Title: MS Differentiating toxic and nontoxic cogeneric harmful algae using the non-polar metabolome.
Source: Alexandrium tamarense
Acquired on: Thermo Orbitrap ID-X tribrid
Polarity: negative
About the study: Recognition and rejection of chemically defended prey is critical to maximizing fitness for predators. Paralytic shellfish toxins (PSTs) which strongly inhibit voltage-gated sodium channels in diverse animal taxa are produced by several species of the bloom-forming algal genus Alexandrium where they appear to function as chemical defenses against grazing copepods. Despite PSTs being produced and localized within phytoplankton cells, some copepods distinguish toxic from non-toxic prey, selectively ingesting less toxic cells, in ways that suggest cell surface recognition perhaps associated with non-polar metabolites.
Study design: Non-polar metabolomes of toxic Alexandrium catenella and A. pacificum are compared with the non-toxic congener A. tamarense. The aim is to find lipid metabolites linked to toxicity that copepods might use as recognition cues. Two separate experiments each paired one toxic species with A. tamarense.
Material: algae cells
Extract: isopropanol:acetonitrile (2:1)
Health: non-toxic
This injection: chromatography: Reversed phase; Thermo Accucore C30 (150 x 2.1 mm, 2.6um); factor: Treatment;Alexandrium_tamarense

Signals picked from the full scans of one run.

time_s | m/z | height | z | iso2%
109 | 515.266 | 1.1e5 | - | -
109 | 655.168 | 7.5e4 | 1 | -
110 | 369.207 | 2.8e5 | 1 | -
110 | 629.257 | 1.6e5 | 1 | -
110 | 635.307 | 9.9e4 | - | -
110 | 571.288 | 9.9e4 | - | -
110 | 909.449 | 7.4e4 | - | -
110 | 367.216 | 3.0e5 | 1 | -
110 | 858.437 | 1.1e5 | - | -
110 | 675.248 | 9.0e4 | - | -
111 | 564.375 | 3.9e5 | 1 | -
111 | 519.027 | 8.9e4 | - | -
112 | 733.381 | 2.0e5 | 1 | -
112 | 602.352 | 1.6e5 | - | -
112 | 713.951 | 1.3e5 | - | -
112 | 756.433 | 1.3e5 | 1 | -
112 | 898.971 | 1.2e5 | - | -
112 | 784.994 | 1.0e5 | - | -
112 | 639.173 | 8.2e4 | - | -
112 | 1279.355 | 8.1e4 | 1 | -
112 | 643.221 | 7.1e4 | - | -
112 | 859.449 | 4.3e5 | 1 | -
112 | 857.433 | 2.0e5 | - | -
112 | 725.379 | 2.0e5 | 1 | -
112 | 861.434 | 1.8e5 | - | -
112 | 418.263 | 1.3e5 | - | -
112 | 862.414 | 1.0e5 | - | -
112 | 441.265 | 8.7e4 | - | -
112 | 519.217 | 8.7e4 | - | -
113 | 536.372 | 2.9e5 | - | -
113 | 875.444 | 1.3e5 | - | -
113 | 299.099 | 1.3e5 | - | -
113 | 341.206 | 1.3e5 | - | -
113 | 849.420 | 1.1e5 | - | -
113 | 831.454 | 9.3e4 | - | -
113 | 707.161 | 8.7e4 | - | -
113 | 1079.196 | 7.2e4 | - | -
113 | 411.242 | 3.8e5 | - | -
113 | 826.460 | 2.7e5 | 1 | -
113 | 757.511 | 1.8e5 | 1 | -
